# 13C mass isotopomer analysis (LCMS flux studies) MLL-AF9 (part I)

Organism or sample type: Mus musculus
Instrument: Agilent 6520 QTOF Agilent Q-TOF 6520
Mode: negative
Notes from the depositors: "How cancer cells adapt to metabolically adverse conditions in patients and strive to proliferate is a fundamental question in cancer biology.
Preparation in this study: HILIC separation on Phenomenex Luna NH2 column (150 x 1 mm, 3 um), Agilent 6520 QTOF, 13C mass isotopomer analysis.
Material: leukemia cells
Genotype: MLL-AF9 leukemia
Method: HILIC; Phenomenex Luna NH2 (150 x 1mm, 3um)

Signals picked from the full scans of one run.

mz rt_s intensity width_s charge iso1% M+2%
805.985 7 9.0e3 4 1 22 -
805.985 32 8.2e3 4 - - -
249.032 44 7.1e3 10 - - -
805.988 48 9.9e3 4 1 19 -
249.029 61 6.5e3 15 - - -
249.033 68 6.1e3 26 - - -
249.029 71 6.3e3 13 - - -
671.265 91 8.1e3 4 1 36 39
805.986 92 3.3e4 4 - - -
449.172 92 1.6e4 5 1 25 36
705.992 92 9.3e3 4 - - -
473.216 92 9.1e3 4 - - -
407.256 92 7.9e3 6 1 24 -
421.142 92 7.3e3 5 - - -
274.051 95 8.3e3 9 1 19 -
388.131 95 6.9e3 9 - - -
345.088 96 1.3e4 9 1 18 40
249.036 96 1.2e4 9 - - -
141.016 97 6.5e3 17 - - -
331.104 97 6.0e3 9 - - -
616.234 99 1.5e4 13 1 28 40
134.893 99 8.7e3 11 - - -
634.245 100 1.1e4 10 1 32 43
497.251 102 1.0e4 18 1 45 50
723.594 104 8.1e3 18 1 47 -
539.252 105 1.2e4 10 1 42 -
671.266 110 3.1e4 16 1 35 40
423.139 110 1.8e4 28 1 23 -
437.288 110 6.2e3 18 - - -
389.290 111 4.6e5 20 - - -
421.141 111 5.0e4 28 - - -
449.172 111 4.2e4 22 1 28 37
695.310 111 2.6e4 15 1 41 14
413.277 111 7.0e3 14 - - -
407.256 112 1.9e4 17 1 26 -
715.607 112 1.5e4 22 1 51 -
445.185 113 9.6e4 18 1 27 6
473.217 113 7.7e4 18 1 30 7
431.302 113 2.8e4 13 1 28 -
205.158 113 9.3e3 15 1 15 -
283.263 114 4.0e5 21 1 19 3
390.293 114 1.0e5 21 - - -
255.231 114 6.4e4 15 1 18 3
409.266 114 1.8e4 17 1 26 30
422.144 114 1.3e4 27 - - -
433.314 115 1.6e4 15 1 27 -
313.079 115 6.5e3 26 - - -
391.291 116 2.1e4 22 - - -
415.304 116 1.7e4 20 - - -
818.489 116 8.4e3 11 1 58 55
165.040 116 8.3e3 26 1 17 15
564.343 118 1.6e4 13 1 38 11
846.627 120 8.2e3 10 - - -
435.289 120 6.3e3 13 1 33 -
417.320 121 5.5e6 25 1 25 4
59.014 121 7.4e5 25 1 2 1
611.359 121 1.4e4 5 1 51 24
847.644 121 8.0e3 13 - - -
627.474 121 7.4e3 9 1 44 51
445.352 122 8.8e4 13 1 28 6
426.356 122 1.9e4 13 - - -
653.489 122 1.0e4 9 1 45 47
822.582 122 9.7e3 14 1 53 46
427.354 123 6.0e3 7 - - -
365.245 125 1.0e5 35 1 22 36
403.306 125 7.0e4 18 1 32 11
687.407 125 7.9e3 8 1 46 46
635.480 126 8.4e3 9 1 44 -
134.894 127 1.3e4 18 - - -
239.058 127 9.8e3 30 - - -
393.276 128 3.8e6 16 1 23 35
491.343 128 3.2e4 9 1 41 19
402.313 128 1.8e4 17 - - -
223.027 128 1.0e4 35 1 21 -
116.928 128 7.5e3 17 - - -
869.186 129 6.1e3 9 1 66 41
868.188 129 5.9e3 9 - - -
867.187 129 5.9e3 10 - - -
421.308 131 1.0e5 17 1 26 35
527.317 131 1.9e4 11 1 45 48
435.322 131 7.7e3 14 1 33 -
449.340 136 1.5e5 9 1 28 39
473.383 136 3.9e4 10 1 30 7
586.532 136 1.5e4 10 1 44 43
459.365 136 6.9e3 16 1 30 -
677.549 137 9.7e4 15 1 50 53
233.154 137 3.9e4 5 1 16 -
955.973 137 3.5e4 13 1 20 31
996.013 137 2.5e4 17 1 22 5
635.209 137 2.0e4 9 1 50 60
119.035 137 1.2e4 13 1 8 -
395.093 137 8.6e3 5 - - -
388.831 137 6.0e3 9 - - -
753.560 137 6.0e3 21 1 51 55
751.577 137 6.0e3 14 1 57 -
441.132 138 2.6e5 7 1 30 41
467.312 138 2.8e4 21 1 30 39
701.591 138 2.3e4 21 1 57 -
599.231 138 2.0e4 8 1 48 22
321.074 138 2.0e4 6 1 22 43
654.558 138 1.4e4 9 1 54 48
641.571 138 1.4e4 21 1 48 22
628.543 138 1.1e4 8 - - -
515.151 138 1.1e4 7 1 38 47
479.173 138 1.0e4 9 1 45 25
390.829 138 7.2e3 9 - - -
603.475 138 7.0e3 6 - - -
629.527 138 6.3e3 4 - - -
630.538 138 5.8e3 7 - - -
405.155 139 1.2e5 7 1 32 13
285.097 139 3.1e4 8 1 26 12
425.303 139 1.8e4 18 - - -
465.296 139 1.5e4 7 - - -
501.098 139 1.3e4 4 1 36 57
525.143 139 1.2e4 5 1 40 -
359.116 139 1.0e4 16 1 31 -
427.302 139 6.7e3 10 1 32 -
239.126 139 6.6e3 15 - - -
519.109 140 4.0e4 4 - - -
235.180 140 3.4e4 4 - - -
271.099 140 3.0e4 5 - - -
521.107 140 1.9e4 5 - - -
325.033 140 1.2e4 6 - - -
271.152 140 1.2e4 5 - - -
557.324 141 2.1e4 7 - - -
528.289 141 2.1e4 6 1 28 -
506.323 141 1.7e4 6 1 32 -
588.259 141 9.5e3 7 1 32 67
391.287 141 9.0e3 6 1 27 -
579.343 141 6.3e3 5 - - -
554.345 142 3.4e5 6 1 28 -
530.301 142 2.5e5 7 1 26 36
480.308 142 8.0e4 7 1 25 7
580.360 142 7.4e4 5 1 30 -
805.986 142 2.5e4 4 - - -
255.232 142 2.1e4 8 1 21 -
552.330 142 2.1e4 6 1 31 -
1025.637 142 1.2e4 5 1 55 55
538.349 142 7.2e3 5 - - -
582.376 143 1.8e5 7 1 30 13
566.380 143 3.1e4 7 1 29 -
526.317 143 1.5e4 6 - - -
1053.664 143 1.2e4 6 1 55 56
502.270 143 1.1e4 8 1 30 -
492.345 143 8.5e3 9 1 35 -
558.331 144 1.5e5 8 1 28 41
540.365 144 1.2e5 7 1 29 -
508.339 144 3.8e4 7 1 29 15
542.342 144 3.2e4 8 1 32 -
388.154 144 3.1e4 9 1 27 -
1011.653 144 6.9e3 6 1 60 49
616.287 144 6.0e3 10 1 38 75
516.321 145 1.0e5 8 1 26 35
466.328 145 3.8e4 7 - - -
332.058 146 8.9e3 7 - - -
277.058 147 1.4e4 10 1 17 -
546.349 147 9.2e3 7 1 28 -
545.351 147 7.9e3 7 - - -
494.358 147 6.9e3 6 - - -
782.511 148 7.6e3 16 1 43 -
808.536 149 6.4e3 25 1 50 -
390.168 150 8.1e3 7 1 27 -
111.019 151 9.1e3 15 1 13 -
445.351 153 1.4e4 13 1 27 6
770.478 154 8.8e3 14 1 41 48
794.533 154 6.3e3 19 1 47 -
423.304 155 1.1e4 10 1 23 -
473.280 156 9.9e3 6 1 38 -
422.303 156 7.7e3 6 - - -
421.225 157 1.2e5 7 1 21 9
653.299 158 7.5e3 6 1 41 -
321.209 159 7.5e3 8 1 17 -
684.436 159 5.9e3 17 1 44 -
528.271 160 2.8e4 8 1 31 -
810.538 160 9.0e3 29 - - -
307.193 160 8.2e3 7 1 18 -
337.205 160 6.8e3 6 - - -
530.290 160 6.1e3 6 1 27 -
381.235 161 6.0e3 7 1 25 -
293.178 162 2.7e4 7 1 18 -
504.272 162 1.3e4 8 1 28 -
506.287 162 9.0e3 7 1 31 -
865.503 163 1.1e5 7 1 53 25
710.454 163 7.7e3 21 1 48 47
309.173 164 7.6e3 7 1 16 -
429.079 165 2.3e4 7 1 27 12
279.161 165 8.2e3 8 - - -
353.206 165 6.7e3 8 1 24 -
465.303 166 3.2e4 8 1 34 13
841.502 167 1.6e4 10 1 60 -
339.198 168 9.8e4 9 1 21 7
265.147 168 4.4e4 7 1 16 7
843.516 170 1.2e4 12 1 56 -
736.469 170 1.1e4 21 - - -
325.183 171 1.6e5 9 1 20 7
248.972 171 4.6e4 46 - - -
791.486 171 4.2e4 10 1 48 -
817.502 172 5.8e4 11 1 54 -
243.061 172 3.0e4 30 - - -
569.251 172 8.7e3 9 1 36 15
524.275 172 7.2e3 11 1 35 -
760.513 172 7.1e3 26 1 55 -
279.038 173 7.2e4 28 1 17 37
183.010 173 1.1e4 11 1 18 -
311.167 175 1.7e5 8 1 19 7
500.276 175 3.7e4 10 1 28 14
555.237 175 1.0e4 8 1 35 18
767.487 175 7.0e3 12 1 51 -
282.041 175 5.8e3 29 - - -
460.282 176 1.1e4 10 1 27 -
488.313 176 6.3e3 9 1 35 -
869.528 177 6.0e3 20 1 57 24
462.297 178 7.0e4 10 1 26 -
476.276 178 2.4e4 10 1 29 -
297.152 179 5.7e4 10 1 18 6
494.243 179 9.4e3 12 1 26 46
436.282 180 2.6e5 11 1 22 -
478.292 180 6.4e4 11 1 26 -
743.486 180 2.2e4 12 1 47 -
717.470 180 1.6e4 11 1 48 -
917.599 182 1.0e4 9 1 46 25
464.313 183 1.0e5 13 1 26 -
769.502 183 2.8e4 15 1 54 -
538.266 183 1.3e4 15 - - -
480.308 184 3.5e5 13 1 25 5
452.277 184 1.3e5 12 1 22 5
793.501 184 4.2e4 18 1 54 -
450.268 184 1.0e4 7 - - -
961.625 184 6.3e3 9 1 61 -
510.233 184 6.2e3 14 1 25 50
819.518 186 1.4e5 13 1 51 17
438.296 188 4.0e4 15 1 23 8
466.326 191 2.0e4 16 1 28 9
451.335 191 1.1e4 32 - - -
795.516 192 2.3e4 23 1 48 -
327.233 192 1.5e4 12 - - -
805.984 192 7.6e3 4 - - -
822.537 193 8.7e3 45 - - -
449.338 194 2.7e4 31 1 31 -
473.382 194 1.2e4 31 1 36 9
207.137 195 9.5e3 12 1 15 -
329.255 195 7.7e3 14 1 26 -
492.343 197 6.2e3 22 1 41 -
745.502 199 7.7e4 19 1 44 13
719.485 199 2.4e4 19 1 44 -
307.263 199 1.8e4 14 1 23 -
309.278 199 9.9e3 15 1 27 -
399.307 199 8.4e3 16 1 34 -
305.246 199 7.4e3 14 1 24 -
303.232 200 4.0e4 14 1 24 -
363.325 202 1.7e4 15 1 29 -
299.258 202 8.7e3 15 - - -
283.264 203 1.0e6 15 1 20 2
281.247 203 1.6e5 14 1 20 -
797.533 203 1.4e4 25 - - -
379.250 203 1.2e4 14 1 27 13
319.239 203 6.3e3 15 - - -
737.515 203 6.2e3 26 - - -
771.518 204 6.3e4 20 1 48 -
373.294 204 4.1e4 16 1 28 5
735.521 204 6.3e3 23 - - -
279.232 205 4.7e4 14 1 20 -
311.294 205 1.5e4 15 1 22 -
269.247 206 1.6e4 16 1 22 -
798.533 206 8.0e3 27 1 36 -
495.349 206 5.9e3 16 1 45 17
255.232 208 7.0e5 16 1 17 2
351.220 208 8.1e3 16 1 28 17
239.127 209 6.9e3 18 1 20 -
467.318 209 6.8e3 18 1 35 -
712.469 210 1.7e4 21 - - -
736.513 210 1.1e4 22 - - -
714.477 210 7.8e3 20 1 39 16
401.321 211 6.9e3 24 1 38 -
253.216 212 3.2e4 17 - - -
215.032 212 8.5e3 76 - - -
241.216 213 1.7e4 19 1 20 -
805.987 213 8.4e3 4 - - -
713.473 213 7.4e3 21 - - -
465.160 214 6.1e3 61 1 42 -
555.271 215 7.2e3 17 - - -
365.341 216 2.7e4 21 1 28 6
763.530 216 8.1e3 21 - - -
254.219 216 6.1e3 18 - - -
738.486 217 3.3e4 22 1 46 43
511.301 217 1.3e4 16 - - -
242.077 217 5.9e3 39 - - -
227.200 220 5.0e4 18 1 17 3
762.527 220 1.8e4 21 - - -
509.286 220 1.7e4 19 1 31 -
788.538 222 1.4e4 24 1 49 -
764.503 223 2.7e4 25 1 46 43
339.325 223 9.3e3 22 - - -
507.271 223 6.6e3 20 1 31 -
483.271 225 1.2e4 17 1 27 11
300.261 229 6.6e3 21 - - -
213.184 230 1.2e4 20 1 17 -
299.258 232 3.0e4 21 - - -
199.169 232 1.9e4 22 1 18 -
805.984 232 7.4e3 4 - - -
335.233 232 5.9e3 23 1 20 -
309.169 236 4.3e4 25 1 20 6
131.089 237 1.3e4 39 - - -
293.175 240 5.2e4 25 1 21 -
466.167 241 9.3e3 22 - - -
130.086 243 1.8e5 38 - - -
773.533 243 5.0e4 36 - - -
747.517 243 2.2e4 39 - - -
775.539 243 6.7e3 37 - - -
774.536 246 2.2e4 38 - - -
748.520 247 1.0e4 38 1 32 -
600.233 248 8.3e3 63 - - -
405.154 249 6.1e4 60 1 33 -
217.038 249 2.7e4 72 1 6 36
171.138 251 7.6e3 33 - - -
209.093 252 7.1e3 34 1 13 -
271.100 253 9.8e3 61 - - -
599.230 256 1.7e4 64 - - -
525.142 256 9.8e3 52 1 42 -
465.165 258 3.1e4 58 - - -
805.985 258 9.3e3 4 1 15 -
407.155 260 8.9e3 59 - - -
285.097 262 1.2e4 66 - - -
491.339 262 9.4e3 33 1 49 23
479.172 263 6.2e3 64 - - -
466.162 265 1.2e4 32 - - -
235.180 265 6.0e3 79 - - -
157.122 267 3.3e4 30 1 11 -
367.356 269 8.0e3 37 - - -
790.519 277 8.3e3 74 1 54 -
289.100 280 2.2e4 32 1 18 -
192.048 281 9.9e4 32 1 14 5
129.055 281 1.7e4 27 - - -
816.533 281 8.5e3 29 1 59 -
333.090 282 7.9e4 33 1 20 8
143.107 282 9.7e3 37 - - -
805.986 283 3.4e4 4 - - -
477.370 283 8.1e3 39 1 36 -
840.548 284 6.0e3 49 1 54 -
164.070 294 4.4e4 28 1 13 -
738.538 295 4.1e4 46 - - -
116.071 296 1.6e4 44 - - -
687.543 297 1.2e4 44 1 44 -
737.536 299 9.1e4 47 - - -
761.578 301 5.4e4 43 1 45 -
739.538 301 3.9e4 55 - - -
805.988 302 2.2e4 4 1 18 -
748.521 309 2.7e4 58 1 37 -
203.081 310 1.4e4 23 1 15 -
721.501 310 6.5e3 59 1 50 -
182.012 311 6.0e3 48 - - -
747.517 312 6.2e4 57 - - -
857.518 315 2.7e4 72 1 52 -
883.533 315 1.9e4 73 1 53 -
599.318 316 3.3e4 57 1 32 9
763.587 317 1.2e4 62 - - -
148.043 317 8.2e3 36 - - -
734.533 321 3.2e4 69 1 47 54
597.303 321 7.2e3 60 - - -
715.433 321 6.4e3 37 - - -
740.526 325 1.9e4 77 - - -
215.032 325 6.5e3 68 1 13 49
179.055 326 8.3e3 62 - - -
764.556 328 1.1e4 67 1 48 -
741.531 328 9.3e3 68 - - -
807.502 329 1.4e4 89 1 52 18
125.017 332 1.2e4 37 - - -
228.080 336 6.5e3 36 - - -
135.030 338 4.7e4 32 1 8 -
775.547 338 5.8e3 91 - - -
833.518 349 2.2e4 93 - - -
840.573 349 9.1e3 53 - - -
766.516 350 6.6e4 56 1 43 43
790.560 352 4.2e4 58 1 47 -
716.521 358 6.2e3 57 - - -
114.055 359 4.2e4 45 - - -
599.231 362 6.3e3 118 1 48 -
742.528 370 8.1e3 107 - - -
859.532 372 1.1e4 102 - - -
208.064 373 1.2e4 27 1 14 -
744.553 373 6.2e3 176 1 47 -
834.522 376 1.2e4 93 - - -
805.987 379 1.8e4 4 1 17 -
817.576 380 2.6e4 67 - - -
465.170 382 1.1e4 125 - - -
816.573 383 5.1e4 65 - - -
571.287 383 8.0e3 66 - - -
792.533 384 7.4e4 63 1 47 44
843.572 393 7.8e3 93 - - -
819.553 395 1.2e4 71 - - -
818.556 399 2.4e4 69 - - -
680.573 401 1.7e4 265 - - -
842.588 405 1.3e4 67 - - -
681.576 406 8.3e3 258 - - -
135.031 406 8.1e3 48 - - -
242.175 408 1.9e4 12 1 17 -
820.549 409 9.2e3 63 - - -
303.049 410 7.8e3 50 1 19 44
682.573 410 7.7e3 232 - - -
192.065 412 1.3e4 10 - - -
